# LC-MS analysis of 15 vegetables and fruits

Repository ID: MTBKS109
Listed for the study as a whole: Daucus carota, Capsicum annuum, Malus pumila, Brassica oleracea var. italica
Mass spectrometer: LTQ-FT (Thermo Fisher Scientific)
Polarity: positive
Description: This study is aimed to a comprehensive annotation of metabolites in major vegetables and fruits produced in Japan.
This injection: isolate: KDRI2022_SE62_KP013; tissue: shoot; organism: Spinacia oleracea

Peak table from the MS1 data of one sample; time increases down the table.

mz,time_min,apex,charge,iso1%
761.265,65.94,4.6e4,1,58
728.269,66.03,5.0e4,-,-
1211.542,66.03,2.5e4,-,-
751.258,66.03,2.0e4,-,-
727.262,66.03,1.4e4,-,-
465.261,66.20,1.8e5,1,24
311.258,66.20,1.7e4,-,-
741.166,66.27,6.1e4,1,42
615.281,66.27,5.9e4,1,43
447.250,66.27,3.0e4,-,-
839.369,66.33,3.3e4,1,53
560.336,66.33,1.9e4,-,-
627.281,66.40,1.8e5,1,38
457.332,66.40,2.5e4,-,-
503.337,66.46,3.0e4,1,28
679.367,66.46,2.7e4,-,-
855.439,66.52,3.9e4,-,-
331.081,66.52,1.8e4,-,-
631.332,66.58,1.9e5,1,33
469.279,66.58,7.6e4,1,26
233.190,66.58,7.6e4,-,-
1314.711,66.58,5.7e4,-,-
702.254,66.58,4.6e4,1,62
344.148,66.58,4.4e4,-,-
668.818,66.58,4.3e4,-,-
352.135,66.58,4.0e4,2,33
676.804,66.58,3.8e4,-,-
307.227,66.58,3.8e4,-,-
1131.609,66.58,2.6e4,-,-
719.395,66.58,2.5e4,-,-
780.437,66.63,2.5e4,-,-
448.247,66.86,3.0e4,-,-
359.076,66.93,9.6e4,1,19
353.087,66.93,4.8e4,-,-
1422.312,66.93,3.9e4,-,-
749.113,66.93,3.2e4,-,-
806.101,66.93,2.0e4,-,-
748.641,66.93,1.9e4,-,-
733.138,66.93,1.8e4,-,-
711.390,66.93,1.8e4,1,49
964.823,66.93,1.6e4,-,-
318.300,67.00,1.2e5,1,15
298.274,67.08,4.0e4,-,-
641.261,67.21,1.4e5,1,38
631.331,67.30,4.4e4,-,-
755.214,67.30,1.6e4,-,-
877.383,67.43,6.8e4,1,47
353.268,67.43,6.6e4,1,21
677.374,67.43,6.1e4,1,36
861.409,67.43,4.2e4,1,48
659.366,67.43,4.1e4,1,35
497.311,67.43,2.8e4,-,-
439.191,67.43,1.7e4,-,-
447.177,67.43,1.4e4,-,-
1026.473,67.48,2.4e4,1,54
644.280,67.62,2.6e4,-,-
615.280,67.62,1.8e4,-,-
645.292,67.70,1.2e5,1,38
1361.286,67.70,8.8e4,1,71
372.301,67.70,8.1e4,-,-
627.281,67.70,5.6e4,1,48
329.065,67.70,3.9e4,1,19
588.375,67.70,3.1e4,1,41
776.092,67.70,2.2e4,1,58
719.102,67.70,1.6e4,-,-
677.018,67.78,2.7e4,-,-
649.394,67.87,2.7e4,-,-
455.350,67.87,2.3e4,-,-
913.479,67.87,2.3e4,-,-
631.384,67.87,1.6e4,-,-
781.442,67.87,1.6e4,-,-
448.246,67.95,1.7e5,1,24
487.341,67.95,2.4e4,-,-
534.319,67.95,2.0e4,1,35
357.245,67.95,1.4e4,-,-
481.220,68.02,2.2e4,-,-
258.279,68.02,2.1e4,-,-
877.322,68.15,3.1e4,1,47
775.355,68.15,2.9e4,1,44
793.363,68.20,1.5e5,1,46
745.304,68.20,3.4e4,1,35
373.175,68.20,2.5e4,-,-
934.318,68.20,1.4e4,1,55
717.348,68.24,6.6e4,1,42
357.144,68.24,2.9e4,1,20
439.324,68.24,1.9e4,-,-
861.348,68.24,1.6e4,-,-
485.326,68.24,1.5e4,-,-
763.354,68.29,4.5e4,1,46
457.331,68.29,2.4e4,-,-
503.336,68.36,3.0e4,-,-
318.300,68.36,2.9e4,-,-
732.467,68.36,2.3e4,-,-
645.292,68.42,1.7e5,1,42
352.251,68.42,2.5e4,-,-
277.216,68.48,8.0e4,1,20
677.021,68.48,2.4e4,-,-
675.749,68.48,1.9e4,-,-
727.260,68.55,9.0e4,1,46
614.742,68.55,2.1e4,-,-
675.311,68.55,1.9e4,-,-
749.373,68.63,6.7e4,1,38
807.380,68.63,5.3e4,1,47
861.427,68.63,2.8e4,-,-
842.418,68.70,9.2e4,1,47
677.374,68.70,8.8e4,1,33
353.268,68.70,8.4e4,1,26
877.401,68.70,4.5e4,-,-
471.346,68.70,3.0e4,1,35
515.320,68.70,2.6e4,-,-
731.363,68.70,2.5e4,-,-
821.430,68.70,2.2e4,-,-
447.176,68.70,1.5e4,-,-
787.318,68.75,3.4e4,-,-
582.248,68.75,1.8e4,-,-
453.336,68.75,1.8e4,-,-
641.261,68.81,1.8e4,1,49
534.318,68.87,2.0e4,-,-
643.276,68.93,6.6e4,1,39
863.345,68.93,1.5e4,-,-
627.281,69.01,1.1e5,1,37
659.259,69.01,3.2e4,1,35
396.250,69.07,4.6e4,1,21
328.285,69.07,4.4e4,1,24
668.385,69.07,2.2e4,-,-
651.360,69.07,1.6e4,-,-
449.675,69.12,3.1e4,2,42
673.222,69.12,1.5e4,-,-
585.270,69.17,3.4e4,1,43
423.285,69.17,1.6e4,-,-
746.483,69.35,9.4e4,1,50
728.273,69.41,2.4e4,1,51
675.747,69.41,1.5e4,-,-
661.286,69.55,1.9e4,1,32
646.294,69.80,1.6e4,-,-
659.268,69.80,1.5e4,1,28
605.149,69.93,4.7e4,1,30
1010.478,69.93,4.5e4,1,61
848.426,69.93,2.1e4,1,48
643.276,70.21,4.1e4,1,39
534.319,70.21,1.9e4,-,-
322.274,70.30,1.8e5,1,20
668.384,70.38,2.4e4,-,-
291.195,70.46,6.0e4,1,15
677.020,70.46,2.0e4,-,-
657.251,70.46,1.4e4,1,41
228.196,70.55,5.9e4,1,12
229.179,70.55,1.7e4,-,-
395.242,70.84,1.9e4,-,-
403.295,70.84,1.7e4,-,-
592.332,70.84,1.7e4,-,-
1092.318,70.89,1.9e4,2,85
1092.064,70.96,1.7e4,2,119
914.510,71.02,1.3e5,1,55
647.308,71.02,2.0e4,-,-
546.318,71.08,1.9e5,1,33
935.438,71.08,2.0e4,-,-
562.315,71.08,1.4e4,1,37
474.259,71.29,1.7e4,-,-
349.191,71.36,3.1e4,-,-
462.261,71.36,2.0e4,-,-
291.195,71.43,2.7e4,1,18
667.252,71.60,8.9e4,1,40
840.393,71.60,4.5e4,-,-
651.278,71.60,3.8e4,-,-
277.180,71.60,2.6e4,-,-
295.191,71.60,2.6e4,-,-
313.201,71.60,1.8e4,-,-
641.259,71.60,1.6e4,-,-
597.271,71.68,1.3e5,1,41
645.292,71.68,1.2e5,1,40
1257.591,71.75,1.2e5,1,82
1305.670,71.79,4.2e4,-,-
730.288,71.79,2.9e4,1,72
775.361,71.79,1.6e4,-,-
704.333,71.84,1.4e5,2,72
696.849,71.84,8.9e4,-,-
358.164,71.84,7.1e4,2,32
366.150,71.84,4.7e4,-,-
1034.532,71.84,4.5e4,2,117
808.473,71.84,3.9e4,-,-
258.280,71.84,3.3e4,-,-
243.211,71.84,2.7e4,-,-
1120.595,71.84,2.5e4,-,-
847.065,71.84,1.8e4,-,-
355.229,71.84,1.6e4,-,-
732.360,71.84,1.4e4,-,-
699.356,71.90,1.7e5,1,41
1370.772,71.90,1.5e5,1,70
674.355,71.90,1.2e5,1,44
1335.738,71.90,1.2e5,-,-
1001.479,71.90,7.4e4,-,-
673.218,71.90,6.7e4,-,-
614.738,71.90,6.3e4,-,-
1042.515,71.90,6.2e4,2,97
708.416,71.90,5.9e4,1,28
750.203,71.90,4.9e4,-,-
983.468,71.90,4.7e4,-,-
760.391,71.90,4.6e4,-,-
612.644,71.90,4.5e4,-,-
748.640,71.90,4.3e4,-,-
506.227,71.90,4.2e4,-,-
962.243,71.90,3.8e4,-,-
671.960,71.90,3.8e4,-,-
279.232,71.90,3.4e4,-,-
674.480,71.90,3.4e4,-,-
967.416,71.90,3.0e4,-,-
479.300,71.90,2.8e4,-,-
1035.523,71.90,2.8e4,-,-
703.835,71.90,2.6e4,-,-
615.791,71.90,2.4e4,-,-
718.341,71.90,2.3e4,-,-
751.762,71.90,1.9e4,-,-
803.311,71.90,1.9e4,-,-
588.366,71.96,1.1e5,1,40
1161.658,71.96,6.4e4,1,66
746.377,71.96,4.3e4,-,-
722.428,71.96,2.7e4,-,-
398.266,71.96,2.3e4,-,-
670.709,71.96,2.1e4,-,-
839.167,71.96,1.5e4,-,-
681.143,71.96,1.4e4,-,-
745.380,72.02,2.5e4,-,-
455.352,72.09,1.1e5,1,31
792.387,72.09,8.6e4,1,31
437.341,72.09,3.7e4,-,-
831.377,72.13,1.8e4,-,-
826.424,72.19,1.8e5,1,45
343.266,72.19,3.3e4,-,-
812.402,72.19,2.6e4,-,-
701.354,72.19,2.5e4,-,-
747.359,72.23,1.3e5,1,44
839.368,72.23,3.6e4,-,-
487.341,72.26,6.3e4,1,30
847.353,72.26,3.4e4,1,46
469.331,72.26,3.0e4,1,38
715.400,72.26,1.8e4,-,-
777.372,72.26,1.7e4,1,44
861.330,72.34,3.9e4,1,47
729.348,72.34,2.4e4,-,-
467.277,72.38,6.7e4,1,29
805.364,72.38,3.6e4,1,50
474.261,72.38,2.3e4,-,-
313.273,72.42,6.5e4,1,24
657.296,72.42,4.9e4,1,42
845.355,72.42,2.1e4,-,-
969.567,72.42,1.6e4,-,-
659.263,72.42,1.4e4,-,-
643.275,72.47,4.1e4,1,40
641.260,72.47,3.5e4,1,38
293.211,72.47,2.5e4,-,-
328.248,72.47,1.9e4,-,-
785.302,72.47,1.4e4,1,43
583.255,72.56,7.4e4,1,35
432.238,72.56,4.6e4,1,27
673.218,72.60,2.2e4,-,-
418.222,72.63,8.8e4,1,25
267.122,72.63,4.5e4,1,15
285.133,72.63,1.5e4,-,-
457.233,72.63,1.4e4,-,-
425.136,72.68,1.7e5,1,24
811.313,72.68,1.3e5,1,48
771.323,72.68,9.7e4,1,45
409.162,72.68,2.2e4,-,-
518.274,72.68,1.6e4,-,-
651.137,72.68,1.4e4,-,-
249.206,72.73,1.1e5,1,15
287.162,72.80,1.5e4,-,-
271.188,72.85,5.0e4,-,-
327.271,72.85,3.1e4,-,-
890.491,72.91,2.2e4,-,-
509.272,73.02,1.4e5,1,20
1011.529,73.02,6.9e4,-,-
506.261,73.02,4.0e4,1,28
514.249,73.02,3.9e4,-,-
971.566,73.02,2.9e4,-,-
973.573,73.08,1.7e5,1,60
307.226,73.08,1.6e5,1,21
990.600,73.08,1.5e5,1,62
233.190,73.08,1.3e5,1,16
995.554,73.08,8.5e4,-,-
588.366,73.08,6.7e4,-,-
955.561,73.08,6.0e4,-,-
557.344,73.08,3.7e4,-,-
787.317,73.08,3.3e4,-,-
532.348,73.08,3.2e4,-,-
641.261,73.08,3.1e4,-,-
618.384,73.08,2.9e4,-,-
518.332,73.13,9.0e4,-,-
631.332,73.13,8.9e4,-,-
649.344,73.13,7.0e4,-,-
601.307,73.13,5.2e4,-,-
1163.660,73.19,1.7e5,1,64
840.421,73.19,6.7e4,-,-
610.292,73.19,3.6e4,-,-
1162.640,73.19,3.2e4,-,-
857.320,73.24,1.6e5,1,33
335.257,73.24,1.3e5,-,-
704.331,73.24,7.8e4,-,-
708.414,73.24,7.0e4,-,-
717.328,73.24,5.3e4,-,-
1161.661,73.24,3.9e4,-,-
504.214,73.24,3.7e4,-,-
1370.762,73.30,1.9e5,-,-
1001.482,73.30,9.3e4,-,-
1042.511,73.30,5.0e4,-,-
613.691,73.36,1.1e5,-,-
480.283,73.36,6.7e4,-,-
671.959,73.41,1.1e5,-,-
847.066,73.41,7.6e4,-,-
612.644,73.45,1.4e5,-,-
716.332,73.45,1.2e5,-,-
959.679,73.45,6.9e4,-,-
839.164,73.45,6.5e4,-,-
736.429,73.45,5.4e4,-,-
599.408,73.48,1.8e5,1,54
614.739,73.48,1.8e5,-,-
750.203,73.48,1.5e5,-,-
748.641,73.48,1.2e5,-,-
964.825,73.48,1.1e5,-,-
610.563,73.48,9.4e4,-,-
674.481,73.48,9.4e4,-,-
737.364,73.48,8.3e4,-,-
700.355,73.48,7.9e4,-,-
670.704,73.48,7.0e4,-,-
253.107,73.48,6.5e4,-,-
253.038,73.48,2.8e4,-,-
962.240,73.53,1.0e5,-,-
1120.591,73.53,7.7e4,-,-
253.031,73.53,4.8e4,-,-
253.121,73.53,3.0e4,-,-
253.050,73.59,3.6e4,-,-
330.337,73.78,6.9e4,-,-
277.179,73.84,1.4e5,1,18
568.304,73.89,9.9e4,-,-
262.144,73.89,4.9e4,-,-
595.253,73.97,2.5e4,-,-
643.275,74.05,1.6e5,1,37
615.404,74.05,4.1e4,1,41
659.266,74.05,2.5e4,-,-
286.310,74.11,4.1e4,-,-
871.335,74.11,2.0e4,-,-
426.261,74.17,8.6e4,1,21
967.414,74.17,1.7e4,-,-
641.261,74.17,1.7e4,-,-
233.190,74.22,1.8e5,1,21
973.572,74.22,1.7e5,1,52
995.555,74.22,1.5e5,1,53
1011.529,74.22,9.5e4,1,56
518.332,74.22,8.2e4,1,28
307.226,74.22,7.3e4,1,25
912.544,74.22,6.8e4,1,53
506.262,74.22,6.8e4,2,57
749.403,74.22,5.7e4,2,81
514.250,74.22,5.4e4,2,48
492.308,74.22,4.8e4,1,28
1026.482,74.22,4.1e4,1,76
649.344,74.22,4.1e4,-,-
618.384,74.22,4.1e4,-,-
515.249,74.22,3.7e4,2,38
757.891,74.22,3.6e4,-,-
215.179,74.22,3.2e4,-,-
993.044,74.22,3.0e4,-,-
955.562,74.22,2.9e4,-,-
1001.531,74.22,2.6e4,-,-
540.200,74.22,2.4e4,-,-
532.347,74.22,2.1e4,-,-
291.621,74.22,1.6e4,-,-
1002.027,74.22,1.5e4,-,-
959.672,74.22,1.5e4,-,-
395.242,74.27,7.5e4,1,21
387.180,74.27,2.1e4,-,-
541.208,74.27,2.1e4,-,-
604.367,74.27,1.8e4,-,-
690.389,74.27,1.7e4,-,-
962.243,74.27,1.5e4,-,-
377.232,74.32,1.7e4,-,-
346.331,74.36,4.4e4,-,-
275.200,74.41,2.0e4,-,-
516.308,74.46,3.6e4,1,28
293.211,74.46,1.5e4,-,-
839.360,74.50,1.6e4,-,-
839.372,74.56,1.6e4,-,-
536.334,74.67,2.6e4,1,26
826.410,74.74,1.6e4,-,-
329.065,74.81,4.9e4,1,21
727.261,74.81,3.5e4,1,44
438.261,74.92,2.4e4,-,-
471.346,74.99,1.6e4,1,36
495.250,75.04,3.8e4,2,59
675.749,75.04,3.6e4,-,-
503.237,75.04,3.0e4,2,59
962.561,75.04,1.7e4,-,-
476.153,75.04,1.6e4,-,-
335.258,75.10,1.7e5,1,21
458.267,75.10,6.4e4,1,26
1282.654,75.10,5.9e4,1,73
659.314,75.10,3.6e4,-,-
514.232,75.10,2.7e4,-,-
278.129,75.10,2.7e4,-,-
